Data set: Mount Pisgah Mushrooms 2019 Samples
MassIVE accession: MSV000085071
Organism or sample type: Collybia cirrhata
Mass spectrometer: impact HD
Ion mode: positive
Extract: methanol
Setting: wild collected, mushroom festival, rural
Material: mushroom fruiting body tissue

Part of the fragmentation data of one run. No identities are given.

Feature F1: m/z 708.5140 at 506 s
m=383.1341 i=2, m=439.1974 i=14, m=440.2002 i=5, m=495.2623 i=87, m=496.2640 i=28, m=497.2722 i=5, m=551.3258 i=98, m=552.3307 i=43, m=553.3342 i=6, m=607.3901 i=100, m=608.3937 i=44, m=609.3954 i=12, m=610.4043 i=2, m=639.4944 i=2, m=663.4531 i=73, m=664.4565 i=42, m=665.4589 i=8, m=708.5109 i=3

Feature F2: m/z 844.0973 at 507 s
m=81.0005 i=4, m=115.0850 i=19, m=117.0644 i=6, m=173.1326 i=40, m=174.1347 i=4, m=175.1120 i=4, m=185.1145 i=14, m=214.1371 i=11, m=231.1782 i=11, m=233.1590 i=4, m=243.1596 i=7, m=272.1823 i=4, m=289.2236 i=4, m=301.2048 i=4, m=371.2309 i=4, m=841.1154 i=4, m=841.6209 i=6, m=844.0974 i=100

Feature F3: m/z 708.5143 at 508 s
m=383.1362 i=1, m=439.1987 i=14, m=440.1989 i=3, m=495.2629 i=84, m=496.2673 i=28, m=497.2657 i=5, m=551.3260 i=97, m=552.3310 i=38, m=553.3339 i=8, m=607.3903 i=100, m=608.3950 i=50, m=609.3975 i=10, m=610.4054 i=2, m=663.4543 i=84, m=664.4570 i=42, m=665.4603 i=10, m=666.4596 i=2, m=708.5161 i=4

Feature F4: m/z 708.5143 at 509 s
m=383.1344 i=2, m=439.1983 i=14, m=440.2007 i=4, m=495.2639 i=85, m=496.2659 i=30, m=497.2699 i=6, m=551.3267 i=100, m=552.3302 i=44, m=553.3326 i=7, m=607.3912 i=96, m=608.3948 i=47, m=609.3960 i=8, m=610.4010 i=2, m=663.4542 i=80, m=664.4575 i=47, m=665.4622 i=7, m=666.4611 i=2, m=708.5132 i=3

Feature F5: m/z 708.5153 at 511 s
m=383.1323 i=2, m=439.1985 i=12, m=440.2040 i=3, m=495.2642 i=78, m=496.2666 i=24, m=497.2688 i=4, m=551.3275 i=100, m=552.3316 i=40, m=553.3356 i=8, m=607.3915 i=94, m=608.3955 i=46, m=609.3980 i=11, m=610.3967 i=1, m=663.4555 i=75, m=664.4593 i=44, m=665.4650 i=9, m=666.4641 i=1, m=708.5150 i=3

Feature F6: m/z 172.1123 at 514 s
m=97.0371 i=8, m=100.0841 i=70, m=172.1125 i=100

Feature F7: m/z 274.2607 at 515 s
m=88.0458 i=15, m=91.0261 i=3, m=106.0586 i=10, m=149.0770 i=3, m=155.0645 i=4, m=179.0652 i=3, m=191.0645 i=6, m=230.1237 i=4, m=233.1133 i=5, m=254.2334 i=5, m=255.2372 i=3, m=256.2489 i=23, m=274.2602 i=100

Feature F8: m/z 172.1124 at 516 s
m=97.0365 i=5, m=100.0841 i=80, m=115.0498 i=4, m=126.1015 i=3, m=128.1211 i=4, m=172.1111 i=100

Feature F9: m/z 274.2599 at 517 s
m=70.0337 i=5, m=86.0304 i=2, m=88.0462 i=9, m=100.0493 i=3, m=102.0617 i=7, m=105.0426 i=7, m=106.0597 i=8, m=117.0425 i=4, m=151.0919 i=3, m=184.9629 i=4, m=191.0700 i=3, m=218.0921 i=6, m=230.2293 i=4, m=254.2304 i=12, m=256.2488 i=15, m=257.2503 i=3, m=274.2604 i=100

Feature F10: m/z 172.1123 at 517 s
m=100.0832 i=60, m=101.0853 i=5, m=132.0437 i=3, m=133.0497 i=4, m=172.1127 i=100

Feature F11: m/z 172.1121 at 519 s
m=100.0836 i=56, m=101.0887 i=7, m=112.0515 i=4, m=172.1125 i=100

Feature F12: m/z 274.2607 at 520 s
m=88.0430 i=11, m=97.0333 i=2, m=102.0633 i=7, m=105.0416 i=3, m=106.0581 i=3, m=117.0425 i=3, m=129.0456 i=2, m=155.0630 i=3, m=191.0655 i=8, m=206.0224 i=3, m=230.1238 i=3, m=230.2300 i=4, m=233.1183 i=3, m=254.2319 i=5, m=256.2484 i=19, m=257.2485 i=3, m=274.2597 i=100
